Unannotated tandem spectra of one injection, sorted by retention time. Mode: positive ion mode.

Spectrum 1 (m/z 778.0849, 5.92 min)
173.009 23
227.126 56
234.163 25
243.175 19
244.077 23
283.094 26
283.168 22
288.196 17
289.950 17
348.152 19
445.214 21
453.334 17
487.229 17
535.269 18
561.298 20
572.022 17
693.984 100
695.995 26
736.023 20
739.376 23
775.355 20
776.445 21

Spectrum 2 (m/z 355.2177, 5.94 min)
95.086 34
107.071 100
108.071 24
122.997 10
167.081 24
173.134 6
187.026 47
195.094 12
275.238 25
276.251 29
285.171 14
313.281 26
315.177 16
315.288 20
331.302 16
331.322 27
332.313 14
353.195 19
353.303 19

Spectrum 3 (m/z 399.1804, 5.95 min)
93.066 4
107.087 14
256.121 9
296.291 15
310.079 5
311.187 11
329.179 11
344.144 12
383.258 7
399.176 100

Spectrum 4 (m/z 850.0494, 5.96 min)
233.069 5
285.153 6
319.928 5
321.934 4
329.206 5
391.944 4
399.176 6
431.947 5
434.302 6
451.957 7
453.326 4
495.226 5
563.964 8
583.966 7
584.947 7
655.970 5
675.989 13
677.012 8
696.000 5
808.002 100
809.006 17
850.051 38

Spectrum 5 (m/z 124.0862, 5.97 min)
114.962 12
124.087 100

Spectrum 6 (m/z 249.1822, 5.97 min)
160.073 100
193.125 92
230.129 75
245.109 40

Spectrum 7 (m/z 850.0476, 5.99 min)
157.029 5
225.954 5
228.920 7
248.921 5
329.977 5
359.940 7
394.166 4
452.939 5
458.263 5
471.953 5
523.980 6
543.960 10
563.964 13
583.978 9
655.978 13
675.352 6
675.992 15
807.997 100
808.982 15
810.019 11
847.469 5
850.051 60

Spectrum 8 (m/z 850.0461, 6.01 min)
101.060 4
156.112 4
221.946 4
228.906 5
230.927 4
248.933 4
258.960 4
320.919 4
366.221 5
385.178 4
411.966 4
431.952 4
563.959 11
564.001 4
675.974 12
695.973 5
808.001 100
809.008 20
809.997 4
847.516 5
848.444 5
850.048 58

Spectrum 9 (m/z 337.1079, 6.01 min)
179.146 11
191.022 5
335.220 12
335.254 5
337.103 100

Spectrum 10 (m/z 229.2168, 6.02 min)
88.073 78
128.113 100
150.102 47
191.179 69

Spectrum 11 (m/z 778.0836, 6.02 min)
127.077 20
221.160 15
234.987 16
248.914 13
298.013 15
315.931 18
389.941 16
401.967 16
428.246 14
429.951 18
449.951 28
471.269 14
474.298 14
501.286 18
509.281 19
561.971 49
589.343 14
693.989 91
695.000 18
697.453 14
736.029 25
778.088 100

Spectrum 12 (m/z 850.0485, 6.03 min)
151.109 3
175.989 3
227.125 3
372.227 3
431.948 5
454.938 3
500.289 3
512.221 3
515.963 3
523.954 3
537.260 4
543.963 3
553.378 3
563.964 3
653.372 3
655.977 4
663.340 3
675.978 8
807.999 100
809.016 12
848.466 3
850.040 24

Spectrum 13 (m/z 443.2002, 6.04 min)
142.939 10
177.949 10
193.122 10
251.155 6
264.041 8
303.201 5
313.197 9
320.203 15
363.242 8
407.290 3
424.203 4
428.325 9
428.392 7
440.290 7
441.357 8
443.204 100

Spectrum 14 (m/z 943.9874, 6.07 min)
153.091 15
184.020 10
195.102 9
238.060 15
261.035 10
349.160 11
435.277 8
443.206 8
444.191 12
515.294 8
517.138 14
540.357 10
546.359 8
547.285 9
600.444 8
625.028 8
703.416 8
707.372 8
752.486 8
898.568 8
941.473 8
944.001 100

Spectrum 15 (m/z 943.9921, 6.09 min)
155.081 10
242.278 11
289.139 10
370.217 15
380.176 15
395.180 10
431.174 10
438.284 14
443.188 11
489.364 11
493.158 10
521.266 11
539.325 11
573.238 10
599.096 12
621.336 11
669.357 11
683.354 15
765.172 10
856.349 11
940.588 11
943.992 100

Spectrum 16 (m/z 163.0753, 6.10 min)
90.953 2
105.032 41
106.034 6
163.075 100

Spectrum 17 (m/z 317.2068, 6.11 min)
149.063 16
173.121 18
182.125 19
205.194 15
255.216 26
276.189 15
279.236 11
317.205 100

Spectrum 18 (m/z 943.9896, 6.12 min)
150.100 15
233.148 10
277.090 14
323.222 9
357.206 9
361.271 11
365.142 7
395.094 19
405.067 13
407.286 9
425.273 15
501.276 8
501.545 8
504.266 10
611.325 10
629.397 14
675.393 10
745.476 8
854.562 7
876.411 8
940.596 8
943.984 100

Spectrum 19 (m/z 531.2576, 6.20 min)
107.070 5
133.089 4
176.075 4
177.113 10
237.074 4
239.089 5
283.164 4
312.309 4
319.217 4
359.210 4
398.216 5
418.270 4
427.313 4
443.760 6
451.351 3
451.386 5
452.379 7
487.388 4
494.087 5
515.370 5
529.341 11
531.257 100

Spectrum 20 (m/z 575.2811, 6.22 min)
89.058 4
109.105 4
152.040 4
166.089 5
186.909 4
199.100 4
215.168 5
239.149 5
246.148 4
250.184 7
269.107 4
269.168 3
309.144 5
353.179 4
366.148 4
373.160 5
455.330 9
495.329 4
573.299 7
573.339 8
573.409 10
575.287 100

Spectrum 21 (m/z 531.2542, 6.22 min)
133.087 9
144.099 11
151.111 8
173.078 16
177.116 20
192.111 8
221.143 14
257.234 10
258.250 17
326.215 16
345.210 9
351.265 9
357.220 12
411.298 9
451.366 100
452.366 8
498.326 9
514.350 10
516.268 14
529.279 11
529.373 10
531.252 72

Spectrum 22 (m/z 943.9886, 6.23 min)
184.071 14
196.118 26
237.112 11
279.124 10
279.183 11
287.054 13
314.126 10
335.170 12
355.261 10
356.177 13
402.291 9
469.282 9
520.106 14
539.195 11
663.255 10
741.477 13
782.508 11
798.429 17
858.936 10
905.981 10
941.543 11
943.990 100

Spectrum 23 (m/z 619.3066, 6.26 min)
89.058 2
221.132 2
227.170 3
227.923 1
229.133 2
248.916 2
265.109 2
289.181 2
319.157 2
335.237 2
361.221 1
499.356 8
500.366 3
501.312 2
515.362 1
522.290 2
534.196 1
539.373 2
545.347 2
617.366 5
617.428 2
619.311 100

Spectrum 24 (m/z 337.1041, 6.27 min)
189.132 28
271.240 17
277.026 16
279.117 19
290.180 14
291.287 16
296.090 13
321.289 11
335.124 80
335.180 15
335.218 20
335.263 21
337.107 100

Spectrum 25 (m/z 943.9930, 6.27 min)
163.147 13
189.041 14
207.099 11
273.143 10
281.043 14
281.135 13
283.020 15
387.255 9
425.276 10
452.064 14
529.355 15
531.346 15
546.174 13
574.332 14
613.198 10
613.300 17
625.419 10
680.417 10
697.455 13
705.364 20
866.160 12
943.999 100

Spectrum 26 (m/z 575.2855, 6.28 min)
93.066 43
173.091 16
193.127 23
194.126 23
215.138 22
233.222 18
245.137 30
245.197 22
297.241 19
323.113 20
331.207 20
349.202 18
378.116 24
395.200 24
419.307 26
421.239 20
457.350 17
474.313 17
481.327 23
495.388 100
496.385 26
575.291 35

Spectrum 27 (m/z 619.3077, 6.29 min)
159.122 3
209.128 4
213.214 3
220.066 3
239.087 4
250.975 3
335.131 4
336.119 3
413.263 3
413.994 3
438.270 3
455.333 3
487.352 3
499.356 13
516.344 3
521.347 3
539.351 5
539.411 6
540.406 3
617.345 5
617.390 3
619.309 100

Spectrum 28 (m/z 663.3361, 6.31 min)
177.047 4
184.073 4
223.144 9
227.155 3
232.188 5
241.101 4
265.098 3
313.276 7
319.194 3
350.193 4
393.329 3
394.221 3
483.358 4
525.278 3
535.324 4
543.379 12
544.383 4
583.438 10
584.444 5
627.417 4
661.452 7
663.337 100

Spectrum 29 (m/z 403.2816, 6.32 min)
161.130 5
255.108 5
257.168 8
283.263 7
303.157 7
309.907 5
323.739 2
325.283 9
359.154 5
369.156 7
385.273 11
401.215 4
401.262 7
401.287 6
403.281 100

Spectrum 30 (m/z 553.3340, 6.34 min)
119.955 10
133.067 11
159.113 9
171.105 7
181.044 11
181.098 10
191.984 8
195.132 9
227.123 8
242.281 11
291.213 16
291.936 8
301.286 9
331.959 9
365.228 19
393.222 18
409.173 8
433.947 15
519.259 8
519.368 8
551.825 12
553.338 100

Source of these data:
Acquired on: maXis
Study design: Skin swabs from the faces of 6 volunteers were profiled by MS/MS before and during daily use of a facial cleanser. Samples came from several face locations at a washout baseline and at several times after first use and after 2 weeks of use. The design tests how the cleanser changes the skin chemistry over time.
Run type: blank
Data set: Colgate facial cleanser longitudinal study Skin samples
